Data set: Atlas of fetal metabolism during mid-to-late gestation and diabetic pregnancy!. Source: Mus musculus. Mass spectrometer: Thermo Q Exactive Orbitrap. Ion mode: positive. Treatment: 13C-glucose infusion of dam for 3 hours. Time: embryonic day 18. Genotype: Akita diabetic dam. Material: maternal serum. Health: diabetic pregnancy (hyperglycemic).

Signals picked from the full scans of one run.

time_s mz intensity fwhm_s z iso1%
1069 202.885 6.1e3 50 - -
1069 344.882 5.9e3 29 - -
1069 312.024 5.5e3 54 - -
1069 382.840 4.7e3 36 - -
1069 377.996 4.6e3 32 - -
1073 484.893 7.8e3 108 - -
1073 356.014 6.8e3 54 - -
1073 252.889 5.2e3 18 - -
1073 478.829 4.7e3 50 - -
1073 440.835 4.5e3 47 - -
1073 219.026 4.1e3 47 - -
1073 239.148 3.5e3 40 - -
1077 212.063 2.9e4 47 - -
1077 378.872 2.0e4 227 - -
1077 206.943 1.4e4 290 - -
1077 312.899 1.3e4 122 - -
1077 218.042 1.3e4 101 - -
1077 184.961 1.0e4 303 - -
1077 454.812 8.6e3 79 - -
1077 139.050 6.6e3 328 - -
1077 380.897 6.5e3 175 - -
1077 358.917 6.5e3 105 - -
1077 544.801 6.5e3 122 - -
1077 400.854 5.4e3 47 - -
1077 540.829 5.2e3 126 - -
1077 171.088 4.5e3 33 - -
1077 139.075 4.2e3 29 - -
1077 177.148 3.4e3 29 - -
1080 212.126 2.6e4 50 - -
1080 142.026 2.0e4 104 - -
1080 296.917 1.7e4 129 - -
1080 460.818 5.4e3 83 - -
1084 128.953 1.9e5 270 - -
1084 234.917 3.1e4 130 - -
1084 318.899 9.3e3 79 - -
1084 277.198 6.8e3 304 - -
1084 322.901 6.3e3 104 - -
1084 224.128 5.0e3 308 - -
1084 210.071 4.7e3 69 - -
1087 168.946 1.1e5 161 - -
1087 140.971 4.0e4 303 - -
1087 438.838 1.9e4 313 - -
1087 289.933 1.6e4 168 - -
1087 274.935 1.2e4 108 - -
1087 290.917 8.6e3 115 - -
1087 552.833 5.7e3 279 - -
1087 284.919 5.4e3 287 - -
1087 528.826 5.0e3 72 - -
1087 538.795 4.6e3 65 - -
1091 390.875 1.5e4 203 - -
1091 434.865 1.5e4 189 - -
1091 180.963 1.0e4 238 - -
1091 197.153 4.4e3 25 - -
1091 391.909 4.0e3 75 - -
1095 212.175 3.1e4 40 - -
1095 175.118 1.6e4 172 - -
1095 171.172 4.0e3 33 - -
1098 213.094 1.3e4 25 - -
1098 229.154 4.6e3 69 - -
1098 161.050 4.6e3 79 - -
1102 362.021 5.7e3 164 - -
1105 136.021 4.0e4 22 - -
1105 212.130 2.9e4 83 - -
1105 228.950 1.3e4 303 - -
1105 198.112 4.0e3 40 - -
1109 362.896 1.6e4 304 - -
1109 522.821 5.8e3 189 - -
1109 468.852 5.7e3 262 - -
1109 226.903 4.9e3 90 - -
1109 240.918 4.6e3 90 - -
1109 300.909 4.4e3 164 - -
1109 394.873 4.3e3 160 - -
1109 110.060 4.1e3 61 - -
1109 257.932 4.0e3 72 - -
1109 91.054 3.8e3 54 - -
1113 406.886 1.4e4 297 - -
1113 262.937 1.1e4 300 - -
1113 367.910 9.4e3 307 - -
1113 106.972 9.1e3 310 - -
1113 306.927 9.1e3 300 - -
1113 159.995 7.3e3 300 - -
1113 328.909 6.1e3 164 - -
1113 266.914 4.7e3 79 - -
1113 297.925 4.5e3 40 - -
1113 225.122 3.8e3 36 - -
1116 143.039 1.6e5 318 1 5
1116 142.948 4.5e4 306 - -
1116 422.862 2.0e4 306 - -
1116 250.932 8.5e3 259 - -
1116 186.911 8.3e3 178 - -
1116 173.080 7.4e3 328 - -
1116 118.051 5.4e3 129 - -
1116 384.879 4.6e3 32 - -
1116 147.101 4.5e3 65 - -
1116 189.122 4.2e3 104 - -
1116 116.107 4.2e3 119 - -
1120 164.930 2.9e4 307 - -
1120 212.136 1.1e4 61 - -
1120 242.906 5.2e3 192 - -
1120 215.157 3.5e3 65 - -
1123 212.012 3.4e4 40 - -
1123 462.855 6.4e3 293 - -
1123 100.039 4.0e3 18 - -
1123 240.170 3.9e3 58 - -
1127 218.948 2.9e4 304 - -
1127 191.127 4.1e3 32 - -
1127 119.085 3.6e3 25 - -
1131 524.855 7.7e3 293 - -
1131 145.097 5.9e3 322 - -
1131 198.148 4.6e3 112 - -
1134 212.070 7.2e3 50 - -
1134 148.096 5.9e3 318 - -
1134 169.085 5.4e3 314 - -
1134 238.179 5.4e3 193 - -
1138 212.056 1.5e4 50 - -
1141 313.932 6.0e3 286 - -
1145 212.063 2.9e4 18 - -
1145 212.074 8.3e3 22 - -
1145 118.120 5.7e3 79 - -
1145 118.100 4.8e3 108 - -
1145 183.137 4.0e3 94 - -
1149 220.924 1.3e4 299 - -
1149 177.085 4.9e3 101 - -
1152 213.094 1.5e4 51 - -
1152 236.997 5.8e3 283 - -
1152 476.850 5.6e3 250 - -
1152 210.071 3.8e3 22 - -
1156 198.112 5.5e3 61 - -
1156 300.200 4.9e3 304 - -
1156 220.177 4.8e3 137 - -
1156 124.039 4.5e3 126 - -
1156 258.156 4.3e3 36 - -
1156 187.132 4.2e3 137 - -
1156 180.101 4.1e3 101 - -
1156 142.938 4.0e3 104 - -
1159 278.927 8.7e3 286 - -
1159 171.089 4.9e3 25 - -
1159 145.049 3.9e3 68 - -
1163 296.925 4.3e4 296 - -
1163 212.175 3.9e4 43 - -
1163 212.061 3.3e4 143 - -
1163 384.904 1.1e4 300 - -
1163 221.016 9.6e3 330 - -
1163 458.884 9.0e3 289 - -
1163 223.979 7.7e3 282 - -
1163 405.198 5.7e3 149 - -
1163 112.076 5.2e3 314 - -
1163 181.122 4.0e3 29 - -
1167 219.982 5.0e4 300 - -
1167 394.966 5.6e3 239 - -
1167 235.117 5.6e3 297 - -
1167 206.102 3.9e3 138 - -
1170 340.914 3.0e4 300 - -
1170 202.068 2.0e4 292 - -
1170 244.932 5.0e3 195 - -
1170 185.092 3.9e3 138 - -
1174 212.014 3.2e4 50 - -
1174 376.937 5.5e3 141 - -
1174 134.081 5.4e3 303 - -
1174 177.085 4.4e3 195 - -
1177 536.861 1.1e4 285 - -
1177 440.873 7.8e3 217 - -
1177 133.097 6.9e3 293 - -
1177 656.806 5.1e3 232 - -
1177 95.061 4.7e3 168 - -
1177 335.156 4.2e3 68 - -
1177 139.075 4.1e3 134 - -
1177 215.157 4.1e3 29 - -
1181 212.090 7.3e4 89 - -
1181 374.902 5.1e4 295 - -
1181 538.837 1.6e4 267 - -
1181 212.123 9.7e3 49 - -
1181 322.909 5.0e3 166 - -
1181 297.924 4.5e3 141 - -
1181 360.863 4.1e3 161 - -
1181 196.117 4.0e3 78 - -
1181 200.164 3.7e3 86 - -
1181 198.123 3.5e3 57 - -
1181 234.089 3.5e3 25 - -
1185 212.070 1.0e4 25 - -
1185 212.115 9.2e3 157 - -
1185 102.013 8.1e3 314 - -
1185 280.983 8.1e3 271 - -
1185 161.050 4.5e3 179 - -
1185 152.070 4.4e3 111 - -
1185 266.914 3.9e3 35 - -
1188 212.177 3.6e4 39 - -
1188 212.073 1.0e4 92 - -
1188 313.953 9.8e3 264 - -
1188 554.811 6.3e3 272 - -
1188 89.071 5.1e3 291 - -
1191 126.052 1.6e4 281 - -
1191 275.942 1.2e4 293 - -
1191 355.908 5.5e3 208 - -
1191 354.034 5.5e3 271 - -
1195 297.959 5.2e4 299 - -
1195 462.881 6.9e3 278 - -
1195 84.081 6.5e3 325 - -
1195 338.893 6.0e3 272 - -
1195 200.950 6.0e3 283 - -
1195 460.860 4.6e3 180 - -
1198 418.891 4.5e4 295 - -
1198 298.958 5.8e3 275 - -
1198 119.085 4.3e3 32 - -
1198 110.060 3.6e3 35 - -
1209 118.050 5.0e3 160 - -
1209 178.956 4.6e3 152 - -
1209 161.092 4.2e3 84 - -
1209 315.148 4.0e3 52 - -
1213 256.982 1.2e4 305 - -
1216 212.012 3.5e4 32 - -
1216 235.977 7.9e3 268 - -
1216 299.956 4.9e3 243 - -
1216 101.071 4.1e3 17 - -
1220 88.058 3.9e3 56 - -
1223 274.943 3.3e4 288 - -
1223 162.070 1.6e4 311 - -
1223 212.137 1.2e4 158 - -
1223 437.894 7.7e3 250 - -
1226 300.922 2.1e4 295 - -
1226 239.148 4.1e3 60 - -
1230 212.174 3.7e4 39 - -
1230 120.023 2.0e4 314 - -
1230 180.002 1.2e4 275 - -
1230 375.902 8.4e3 275 - -
1230 308.090 5.1e3 221 - -
1230 240.918 4.7e3 80 - -
1230 205.118 4.3e3 297 - -
1230 142.938 3.7e3 38 - -
1230 416.921 3.6e3 28 - -
1233 145.018 2.2e4 358 - -
1233 215.015 1.5e4 282 - -
1233 257.966 1.2e4 267 - -
1233 186.106 4.1e3 35 - -
1237 471.881 7.9e3 246 - -
1237 454.867 7.8e3 267 - -
1237 187.096 4.5e3 273 - -
1237 119.085 4.3e3 115 - -
1237 498.845 4.0e3 119 - -
1240 212.127 3.5e4 113 - -
1240 316.990 8.0e3 282 - -
1240 690.793 5.5e3 246 - -
1240 390.011 4.8e3 74 - -
1240 150.026 4.5e3 238 - -
1244 240.047 1.1e4 289 - -
1244 572.824 7.6e3 268 - -
1244 116.107 4.9e3 150 - -
1244 101.060 4.5e3 31 - -
1244 331.001 3.7e3 73 - -
1248 212.176 4.3e4 63 - -
1248 199.997 5.8e3 261 - -
1248 191.110 5.8e3 308 - -
1248 118.120 5.6e3 116 - -
1248 516.855 5.4e3 228 - -
1251 274.958 1.3e4 285 - -
1251 275.956 7.9e3 271 - -
1251 161.095 4.0e3 14 - -
1251 221.073 3.7e3 49 - -
1255 282.924 1.1e4 253 - -
1255 239.013 5.7e3 286 - -
1255 189.148 4.1e3 38 - -
1255 197.153 4.1e3 95 - -
1258 76.040 2.6e4 337 - -
1258 187.132 4.4e3 102 - -
1258 101.071 3.9e3 38 - -
1258 100.039 3.5e3 35 - -
1261 315.078 5.3e3 243 - -
1261 328.909 4.0e3 80 - -
1265 198.000 5.2e4 289 - -
1265 89.108 5.3e3 168 - -
1265 285.199 4.6e3 53 - -
1268 275.977 9.0e3 274 - -
1268 189.122 4.2e3 133 - -
1268 376.900 3.7e3 25 - -
1272 212.069 7.7e3 74 - -
1272 253.966 5.5e3 250 - -
1272 235.956 4.7e3 35 - -
1272 405.198 3.8e3 21 - -
1276 373.944 2.4e4 273 - -
1276 212.111 8.5e3 220 - -
1276 84.045 5.4e3 318 - -
1276 181.121 4.1e3 39 - -
1279 212.115 1.2e4 28 - -
1279 347.964 6.4e3 238 - -
1279 172.169 4.9e3 262 - -
1279 254.062 4.9e3 157 - -
1279 238.179 4.4e3 60 - -
1279 188.164 3.8e3 53 - -
1279 177.148 3.6e3 32 - -
1283 257.152 5.8e4 273 1 9
1283 188.175 2.2e4 101 - -
1283 212.056 1.7e4 28 - -
1283 252.977 4.5e3 190 - -
1283 213.995 3.8e3 60 - -
1283 241.085 3.5e3 21 - -
1286 212.129 4.2e4 117 - -
1286 163.029 2.3e4 318 - -
1286 222.913 5.9e3 185 - -
1286 124.039 4.3e3 105 - -
1286 349.066 4.1e3 52 - -
1290 212.103 2.3e4 320 - -
1290 279.092 4.3e3 70 - -
1290 180.101 4.0e3 56 - -
1293 251.977 4.0e4 281 - -
1293 294.024 1.4e4 277 - -
1293 450.009 9.8e3 271 - -
1293 251.992 7.9e3 224 - -
1293 252.990 6.3e3 228 - -
1293 234.966 4.2e3 53 - -
1296 277.956 2.2e4 277 - -
1296 156.002 1.8e4 261 - -
1296 360.901 9.1e3 264 - -
1296 331.943 7.5e3 257 - -
1296 198.016 6.1e3 271 - -
1296 511.900 6.0e3 203 - -
1296 415.912 4.9e3 192 - -
1296 118.073 4.5e3 59 - -
1296 186.123 4.4e3 273 - -
1296 567.978 4.1e3 32 - -
1300 212.063 3.3e4 31 - -
1300 236.112 4.6e3 24 - -
1300 110.060 4.3e3 80 - -
1300 198.112 3.6e3 39 - -
1304 233.967 3.4e4 270 - -
1304 260.942 8.2e3 228 - -
1304 143.070 5.4e3 282 - -
1304 585.989 5.3e3 239 - -
1304 176.961 4.4e3 189 - -
1304 176.127 4.4e3 87 - -
1304 193.143 4.1e3 42 - -
1304 242.906 3.5e3 21 - -
1307 250.993 7.7e4 263 - -
1307 222.945 1.2e4 296 - -
1307 277.968 8.0e3 221 - -
1307 127.075 5.5e3 314 - -
1311 119.039 1.4e5 315 - -
1311 197.016 1.2e5 289 - -
1311 273.959 1.1e5 288 - -
1311 274.993 4.9e4 277 - -
1311 212.014 3.9e4 42 - -
1311 311.944 1.7e4 269 - -
1311 352.919 8.8e3 260 - -
1311 212.071 8.0e3 24 - -
1311 355.945 7.2e3 232 - -
1311 188.024 5.8e3 122 - -
1311 336.951 5.2e3 178 - -
1311 275.992 5.2e3 239 - -
1311 178.956 4.5e3 62 - -
1311 380.896 4.2e3 88 - -
1311 213.184 4.2e3 38 - -
1311 376.937 4.1e3 66 - -
1311 232.117 4.1e3 56 - -
1311 142.938 4.1e3 45 - -
1311 315.148 4.0e3 63 - -
1311 160.060 3.8e3 24 - -
1311 180.903 3.8e3 28 - -
1314 351.936 7.2e4 277 - -
1314 216.047 2.1e4 264 - -
1314 212.078 8.4e3 369 - -
1314 334.960 7.1e3 246 - -
1314 541.041 6.0e3 235 - -
1314 96.024 4.9e3 122 - -
1314 663.966 4.5e3 21 - -
1314 374.943 4.4e3 97 - -
1314 161.096 3.7e3 35 - -
1318 178.968 2.1e4 285 - -
1318 280.898 4.9e3 229 - -
1318 198.148 4.2e3 24 - -
1318 161.092 4.0e3 28 - -
1318 155.142 3.7e3 38 - -
1321 212.126 3.5e4 69 - -
1321 102.055 2.3e4 392 - -
1321 196.966 2.0e4 293 - -
1321 138.070 7.5e3 297 - -
1321 175.989 4.7e3 154 - -
1324 174.000 4.7e4 260 - -
1324 199.013 4.9e3 207 - -
1324 279.092 4.3e3 41 - -
1324 297.924 4.1e3 27 - -
1328 419.891 7.5e3 278 - -
1328 215.102 5.8e3 207 - -
1328 206.138 3.9e3 41 - -
1331 195.977 2.4e4 205 - -
1331 114.055 6.8e3 328 - -
1331 129.066 5.8e3 322 - -
1331 332.052 5.4e3 229 - -
1331 187.107 3.8e3 20 - -
1335 95.040 1.6e4 239 - -
1335 118.005 7.2e3 296 - -
1335 466.926 5.4e3 174 - -
1335 359.917 5.0e3 182 - -
1335 111.117 3.5e3 24 - -
1335 177.148 3.5e3 41 - -
1338 174.013 1.3e4 221 - -
1338 138.055 5.3e3 188 - -
1338 136.042 4.5e3 21 - -
1338 158.000 4.1e3 35 - -
1342 346.980 6.7e4 259 1 16
1342 195.982 5.7e4 293 - -
1342 173.016 5.0e4 246 - -
